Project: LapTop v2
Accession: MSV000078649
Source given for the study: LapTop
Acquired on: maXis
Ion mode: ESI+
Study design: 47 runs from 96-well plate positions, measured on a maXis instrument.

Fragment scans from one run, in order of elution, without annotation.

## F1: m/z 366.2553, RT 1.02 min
157.0876 ... 34%; 158.0852 ... 30%;
181.0868 ... 39%; 183.0992 ... 100%;
208.9517 ... 30%; 223.0364 ... 32%;
225.1201 ... 29%; 235.0645 ... 31%;
253.0739 ... 29%; 297.0643 ... 34%

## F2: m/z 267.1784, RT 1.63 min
137.0276 ... 84%; 158.8159 ... 72%;
171.0870 ... 88%; 173.1283 ... 85%;
181.0373 ... 71%; 201.0988 ... 75%;
203.0153 ... 75%; 249.1444 ... 71%;
263.1494 ... 88%; 265.1388 ... 100%

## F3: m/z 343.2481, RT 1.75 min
105.0367 ... 29%; 108.9990 ... 13%;
163.0813 ... 20%; 163.9897 ... 12%;
165.0909 ... 18%; 169.0034 ... 10%;
183.0989 ... 100%; 184.0707 ... 13%;
184.1083 ... 15%; 199.0399 ... 10%

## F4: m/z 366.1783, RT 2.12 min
161.1373 ... 44%; 164.9255 ... 46%;
181.0131 ... 44%; 181.0857 ... 100%;
183.0977 ... 40%; 197.0557 ... 54%;
231.0206 ... 50%; 248.9902 ... 47%;
268.0822 ... 50%; 279.0900 ... 43%

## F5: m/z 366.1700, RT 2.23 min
123.8480 ... 83%; 161.1350 ... 90%;
167.0701 ... 75%; 181.0817 ... 76%;
208.0728 ... 92%; 237.9420 ... 75%;
243.0983 ... 71%; 287.0865 ... 100%;
307.1559 ... 76%; 341.1643 ... 86%

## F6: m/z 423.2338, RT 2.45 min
96.9452 ... 16%; 107.0500 ... 21%;
123.0440 ... 36%; 147.0434 ... 19%;
223.0934 ... 76%; 225.1103 ... 100%;
227.0813 ... 15%; 235.0978 ... 14%;
245.0399 ... 14%; 291.0843 ... 21%

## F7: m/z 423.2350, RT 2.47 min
123.0472 ... 17%; 139.0391 ... 25%;
147.0435 ... 17%; 161.0590 ... 11%;
165.0551 ... 13%; 207.0600 ... 12%;
223.0950 ... 100%; 224.0983 ... 12%;
225.1098 ... 55%; 226.1094 ... 19%

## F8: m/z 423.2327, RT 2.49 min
123.0448 ... 29%; 139.0368 ... 100%;
147.0455 ... 21%; 179.0663 ... 20%;
207.0682 ... 15%; 223.0933 ... 81%;
224.0953 ... 41%; 225.1093 ... 52%;
226.1138 ... 23%; 348.1231 ... 16%

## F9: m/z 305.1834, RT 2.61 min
94.0373 ... 14%; 107.0492 ... 15%;
122.0371 ... 40%; 137.0609 ... 100%;
152.0625 ... 26%; 153.0706 ... 23%;
165.0692 ... 13%; 168.0546 ... 16%;
170.0694 ... 15%; 181.0647 ... 25%

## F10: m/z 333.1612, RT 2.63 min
94.0403 ... 17%; 122.0361 ... 16%;
123.0437 ... 30%; 137.0596 ... 26%;
139.0728 ... 12%; 152.0580 ... 12%;
167.0703 ... 100%; 168.0637 ... 10%;
212.0751 ... 11%; 227.0683 ... 17%

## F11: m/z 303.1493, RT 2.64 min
93.0382 ... 10%; 94.0418 ... 25%;
122.0366 ... 83%; 123.0411 ... 10%;
137.0591 ... 100%; 138.0631 ... 23%;
142.0757 ... 10%; 152.0612 ... 13%;
153.0706 ... 18%; 182.0717 ... 17%

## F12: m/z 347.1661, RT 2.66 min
110.0372 ... 41%; 123.0396 ... 24%;
125.0607 ... 40%; 139.0409 ... 42%;
153.0549 ... 100%; 154.0629 ... 75%;
155.0671 ... 19%; 170.0540 ... 22%;
185.0803 ... 72%; 211.0712 ... 20%

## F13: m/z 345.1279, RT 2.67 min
105.0359 ... 7%; 125.0588 ... 17%;
153.0544 ... 73%; 154.0621 ... 35%;
165.0563 ... 11%; 170.0552 ... 10%;
181.0481 ... 9%; 185.0811 ... 100%;
193.0477 ... 9%; 343.2141 ... 7%

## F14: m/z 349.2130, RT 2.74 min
95.0138 ... 17%; 110.0354 ... 30%;
111.0435 ... 19%; 125.0595 ... 31%;
139.0428 ... 15%; 153.0554 ... 100%;
154.0623 ... 55%; 155.0635 ... 18%;
170.0583 ... 24%; 185.0812 ... 74%

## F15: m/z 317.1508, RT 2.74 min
105.0328 ... 39%; 151.0381 ... 39%;
176.0465 ... 38%; 178.0623 ... 45%;
179.0338 ... 55%; 182.0576 ... 93%;
183.0616 ... 40%; 185.0816 ... 50%;
194.0621 ... 100%; 197.0806 ... 59%

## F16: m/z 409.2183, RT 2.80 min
100.0394 ... 45%; 131.0513 ... 59%;
139.0414 ... 45%; 167.0623 ... 46%;
173.0602 ... 44%; 201.0170 ... 45%;
209.0814 ... 100%; 231.9586 ... 46%;
251.1208 ... 50%; 267.1320 ... 46%

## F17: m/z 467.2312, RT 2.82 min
181.0465 ... 20%; 239.1304 ... 23%;
241.1385 ... 25%; 247.0923 ... 22%;
251.1250 ... 100%; 252.1198 ... 22%;
281.1376 ... 43%; 283.1537 ... 22%;
284.1541 ... 29%; 285.0792 ... 21%

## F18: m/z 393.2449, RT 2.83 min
89.1213 ... 63%; 91.0521 ... 77%;
104.1078 ... 81%; 121.0709 ... 66%;
151.0414 ... 84%; 197.0181 ... 59%;
221.0242 ... 57%; 225.0512 ... 100%;
258.1316 ... 57%; 286.1505 ... 68%

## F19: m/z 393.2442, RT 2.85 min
109.0675 ... 69%; 118.0680 ... 70%;
122.9555 ... 94%; 123.0834 ... 81%;
147.0502 ... 78%; 149.0264 ... 78%;
151.0355 ... 100%; 151.0533 ... 96%;
198.0228 ... 86%; 226.0247 ... 70%

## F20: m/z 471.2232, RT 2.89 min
156.0736 ... 26%; 179.0759 ... 24%;
184.0678 ... 18%; 203.0453 ... 27%;
234.0900 ... 26%; 265.1383 ... 23%;
281.1319 ... 25%; 283.1531 ... 100%;
284.1546 ... 31%; 469.1852 ... 45%

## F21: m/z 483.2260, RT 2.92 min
165.0531 ... 46%; 239.1425 ... 44%;
265.0817 ... 44%; 265.1442 ... 84%;
267.1585 ... 37%; 281.1352 ... 36%;
283.1586 ... 53%; 297.1184 ... 63%;
297.1698 ... 52%; 481.2503 ... 100%

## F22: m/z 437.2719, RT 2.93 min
50.9499 ... 71%; 128.9787 ... 59%;
145.0154 ... 63%; 181.0533 ... 80%;
196.0686 ... 58%; 249.1061 ... 77%;
251.1285 ... 73%; 253.1430 ... 100%;
267.1573 ... 76%; 281.1286 ... 77%

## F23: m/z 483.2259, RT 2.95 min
102.9564 ... 28%; 239.1266 ... 60%;
253.1366 ... 35%; 261.1033 ... 40%;
265.1497 ... 67%; 271.1029 ... 44%;
281.1376 ... 64%; 282.1353 ... 39%;
283.1489 ... 49%; 481.2608 ... 100%

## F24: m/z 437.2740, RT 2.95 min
139.0402 ... 100%; 161.0591 ... 55%;
183.0441 ... 36%; 215.1421 ... 45%;
223.0478 ... 40%; 225.0971 ... 36%;
251.1230 ... 53%; 267.1573 ... 60%;
276.0222 ... 38%; 435.2278 ... 39%

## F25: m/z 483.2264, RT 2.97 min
107.0512 ... 80%; 122.0345 ... 63%;
137.0584 ... 62%; 147.1523 ... 52%;
215.1364 ... 68%; 223.0883 ... 53%;
253.1390 ... 58%; 283.1475 ... 71%;
285.1018 ... 68%; 481.2569 ... 100%

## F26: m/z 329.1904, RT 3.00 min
107.0493 ... 100%; 115.0571 ... 38%;
131.0501 ... 37%; 144.0564 ... 31%;
145.0641 ... 51%; 147.0459 ... 56%;
173.0584 ... 49%; 175.0386 ... 36%;
185.0944 ... 33%; 203.0615 ... 33%

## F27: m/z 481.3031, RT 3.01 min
137.0605 ... 92%; 151.0750 ... 72%;
165.0542 ... 85%; 211.0813 ... 85%;
251.1318 ... 78%; 253.1390 ... 83%;
257.1130 ... 71%; 265.0891 ... 99%;
267.1527 ... 100%; 297.1129 ... 75%

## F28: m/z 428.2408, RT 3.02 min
124.9985 ... 44%; 141.0890 ... 12%;
142.0757 ... 14%; 155.0614 ... 13%;
157.0193 ... 13%; 166.0689 ... 26%;
184.0728 ... 100%; 184.1005 ... 30%;
201.0943 ... 17%; 267.1509 ... 24%

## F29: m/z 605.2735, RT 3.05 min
110.9717 ... 50%; 171.1374 ... 54%;
195.0897 ... 54%; 251.1535 ... 47%;
276.0914 ... 69%; 323.1502 ... 82%;
337.1354 ... 80%; 365.1446 ... 53%;
365.2045 ... 54%; 603.2005 ... 100%

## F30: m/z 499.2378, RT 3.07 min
110.0373 ... 23%; 125.0624 ... 27%;
137.0601 ... 28%; 151.0341 ... 51%;
153.0521 ... 30%; 153.0556 ... 28%;
185.0841 ... 28%; 257.1340 ... 39%;
267.1584 ... 100%; 268.1546 ... 54%

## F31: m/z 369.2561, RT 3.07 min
95.0861 ... 39%; 119.0513 ... 40%;
123.0126 ... 36%; 129.8700 ... 49%;
155.1086 ... 40%; 293.1486 ... 38%;
351.1755 ... 46%; 353.1939 ... 51%;
367.1733 ... 100%; 367.2091 ... 58%

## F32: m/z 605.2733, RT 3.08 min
167.0724 ... 44%; 207.0963 ... 39%;
241.0774 ... 42%; 249.1117 ... 100%;
301.0731 ... 40%; 321.1213 ... 40%;
323.1434 ... 63%; 325.1655 ... 37%;
365.1249 ... 72%; 443.1670 ... 47%

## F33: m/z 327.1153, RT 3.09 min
115.0513 ... 19%; 123.0447 ... 26%;
128.0611 ... 19%; 147.0453 ... 41%;
175.0392 ... 100%; 176.0398 ... 19%;
189.0540 ... 37%; 241.0842 ... 18%;
325.1640 ... 33%; 325.1780 ... 28%

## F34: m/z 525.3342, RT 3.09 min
151.0370 ... 43%; 182.0597 ... 38%;
185.0795 ... 48%; 219.1038 ... 99%;
267.1099 ... 52%; 267.1546 ... 47%;
281.1371 ... 100%; 283.1562 ... 57%;
295.1524 ... 47%; 323.1459 ... 43%

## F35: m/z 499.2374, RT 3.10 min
151.0404 ... 100%; 181.0489 ... 34%;
185.0385 ... 29%; 185.0811 ... 35%;
187.0718 ... 34%; 257.1366 ... 29%;
267.1542 ... 47%; 269.1654 ... 29%;
323.1452 ... 56%; 497.2774 ... 39%

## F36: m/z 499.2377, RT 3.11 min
151.0393 ... 100%; 153.0543 ... 43%;
154.0608 ... 21%; 155.0680 ... 21%;
181.0501 ... 24%; 185.0826 ... 26%;
255.1257 ... 20%; 267.1507 ... 22%;
295.0844 ... 21%; 497.1672 ... 22%

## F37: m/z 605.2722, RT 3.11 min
166.0586 ... 35%; 193.0922 ... 37%;
267.1592 ... 37%; 287.0675 ... 39%;
307.1074 ... 51%; 307.1446 ... 49%;
323.1470 ... 100%; 325.1547 ... 55%;
353.1953 ... 41%; 365.1696 ... 40%

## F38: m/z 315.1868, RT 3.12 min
105.0325 ... 28%; 107.0502 ... 13%;
115.0553 ... 23%; 165.0722 ... 11%;
183.0810 ... 14%; 199.0751 ... 25%;
211.0768 ... 100%; 225.0874 ... 18%;
237.0900 ... 21%; 279.1373 ... 11%

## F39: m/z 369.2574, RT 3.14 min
95.0668 ... 34%; 105.0686 ... 28%;
123.0478 ... 28%; 161.0968 ... 29%;
169.0548 ... 41%; 203.0325 ... 28%;
209.0817 ... 29%; 351.2145 ... 81%;
367.2135 ... 100%; 367.2558 ... 29%

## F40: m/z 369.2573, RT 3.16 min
63.9136 ... 14%; 105.0715 ... 13%;
107.0834 ... 14%; 127.0392 ... 15%;
167.0759 ... 16%; 249.1153 ... 19%;
349.1592 ... 15%; 351.1704 ... 20%;
351.2141 ... 46%; 367.2082 ... 100%

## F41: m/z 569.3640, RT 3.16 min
91.0538 ... 34%; 123.0402 ... 38%;
181.0518 ... 53%; 205.0497 ... 63%;
251.1203 ... 41%; 267.1608 ... 47%;
307.1503 ... 100%; 323.1473 ... 69%;
325.1980 ... 54%; 367.1718 ... 37%

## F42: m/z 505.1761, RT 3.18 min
123.0398 ... 69%; 137.0963 ... 82%;
181.0540 ... 58%; 191.1481 ... 58%;
209.1573 ... 63%; 263.1252 ... 87%;
265.1003 ... 60%; 265.1455 ... 100%;
267.1629 ... 93%; 279.0800 ... 66%

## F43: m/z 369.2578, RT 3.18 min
120.0337 ... 27%; 137.0939 ... 29%;
148.0513 ... 33%; 218.1280 ... 61%;
236.1402 ... 76%; 237.1366 ... 52%;
349.1986 ... 31%; 351.1673 ... 30%;
351.2088 ... 71%; 367.2028 ... 100%

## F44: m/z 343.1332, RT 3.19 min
105.0341 ... 10%; 123.0414 ... 11%;
125.0197 ... 10%; 138.0313 ... 11%;
140.0488 ... 15%; 171.0621 ... 10%;
181.0495 ... 100%; 182.0545 ... 16%;
207.0967 ... 9%; 341.2007 ... 12%

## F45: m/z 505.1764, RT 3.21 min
121.1015 ... 20%; 133.1014 ... 33%;
137.0953 ... 40%; 166.0820 ... 20%;
181.0491 ... 31%; 191.1444 ... 37%;
209.1478 ... 22%; 265.1065 ... 40%;
265.1413 ... 60%; 267.1573 ... 100%

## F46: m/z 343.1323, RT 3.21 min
105.0346 ... 11%; 108.0204 ... 8%;
140.0478 ... 19%; 153.0527 ... 26%;
163.0777 ... 7%; 181.0499 ... 100%;
182.0517 ... 14%; 185.0622 ... 7%;
197.0483 ... 8%; 225.1132 ... 7%

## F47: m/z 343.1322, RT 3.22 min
95.0490 ... 5%; 108.0195 ... 13%;
123.0079 ... 15%; 125.0209 ... 7%;
125.0581 ... 6%; 140.0460 ... 23%;
153.0515 ... 9%; 169.0173 ... 6%;
181.0492 ... 100%; 182.0529 ... 10%

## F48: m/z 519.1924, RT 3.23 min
151.0346 ... 12%; 179.0759 ... 17%;
181.0503 ... 11%; 182.0633 ... 11%;
189.0626 ... 11%; 260.1192 ... 12%;
267.1557 ... 100%; 268.1594 ... 14%;
277.1419 ... 13%; 279.1207 ... 16%

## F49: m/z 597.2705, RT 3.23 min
167.0698 ... 83%; 181.0496 ... 100%;
187.0745 ... 38%; 193.0829 ... 36%;
233.0791 ... 62%; 267.1565 ... 98%;
351.1802 ... 63%; 353.1922 ... 36%;
354.1923 ... 38%; 417.1518 ... 43%

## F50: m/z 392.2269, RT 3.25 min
137.0585 ... 15%; 143.0799 ... 10%;
153.0565 ... 13%; 160.0601 ... 34%;
167.0735 ... 13%; 172.0611 ... 31%;
177.0885 ... 12%; 188.0554 ... 12%;
260.1506 ... 100%; 261.1513 ... 19%

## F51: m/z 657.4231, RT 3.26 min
137.0611 ... 21%; 151.0370 ... 50%;
181.0487 ... 100%; 245.1705 ... 15%;
267.1543 ... 37%; 325.1989 ... 17%;
327.1587 ... 23%; 369.1852 ... 15%;
370.2280 ... 17%; 483.1297 ... 17%

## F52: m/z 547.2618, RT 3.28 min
151.0396 ... 29%; 191.1043 ... 25%;
207.0643 ... 25%; 221.0686 ... 23%;
249.1107 ... 27%; 267.1550 ... 100%;
268.1718 ... 25%; 269.1510 ... 26%;
303.1218 ... 35%; 305.1370 ... 36%

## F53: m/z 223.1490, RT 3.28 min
62.9666 ... 71%; 68.9174 ... 63%;
90.9326 ... 65%; 127.0238 ... 69%;
133.0654 ... 73%; 142.0651 ... 100%;
151.1090 ... 63%; 171.0872 ... 72%;
214.1201 ... 62%; 219.0918 ... 74%

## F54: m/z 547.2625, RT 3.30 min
147.0123 ... 18%; 167.0742 ... 20%;
174.0556 ... 18%; 183.1059 ... 21%;
267.1559 ... 100%; 268.1566 ... 30%;
301.0975 ... 23%; 305.1359 ... 38%;
307.1483 ... 29%; 545.2074 ... 18%

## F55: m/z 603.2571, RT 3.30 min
115.0558 ... 42%; 181.0452 ... 100%;
183.0632 ... 49%; 267.1593 ... 87%;
331.1227 ... 41%; 332.1157 ... 40%;
333.1340 ... 46%; 377.1558 ... 37%;
440.1471 ... 63%; 441.1469 ... 86%

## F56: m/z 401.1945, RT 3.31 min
122.0366 ... 39%; 156.0561 ... 42%;
159.0837 ... 38%; 174.0670 ... 32%;
184.0504 ... 43%; 192.0960 ... 35%;
211.0724 ... 46%; 217.0897 ... 100%;
235.0760 ... 45%; 263.0684 ... 33%

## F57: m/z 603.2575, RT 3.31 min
153.0526 ... 41%; 165.0524 ... 31%;
166.0561 ... 33%; 181.0485 ... 30%;
293.1352 ... 29%; 307.1504 ... 33%;
321.1336 ... 29%; 440.1433 ... 56%;
441.1528 ... 100%; 442.1562 ... 33%

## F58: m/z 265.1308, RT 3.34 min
115.0540 ... 93%; 128.0613 ... 44%;
145.0643 ... 51%; 146.0712 ... 25%;
147.0449 ... 32%; 156.0574 ... 75%;
157.0278 ... 23%; 173.0601 ... 40%;
175.0386 ... 37%; 190.0617 ... 100%

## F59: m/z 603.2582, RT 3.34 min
109.0621 ... 61%; 147.0478 ... 43%;
165.0178 ... 49%; 181.0518 ... 60%;
263.1177 ... 46%; 285.1253 ... 57%;
307.1521 ... 82%; 425.1125 ... 81%;
440.1423 ... 76%; 441.1509 ... 100%

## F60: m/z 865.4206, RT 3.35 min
185.0427 ... 3%; 285.1310 ... 40%;
286.1363 ... 7%; 287.1225 ... 3%;
289.1057 ... 2%; 440.1432 ... 6%;
441.1500 ... 8%; 603.2040 ... 100%;
604.2097 ... 26%; 605.2148 ... 5%
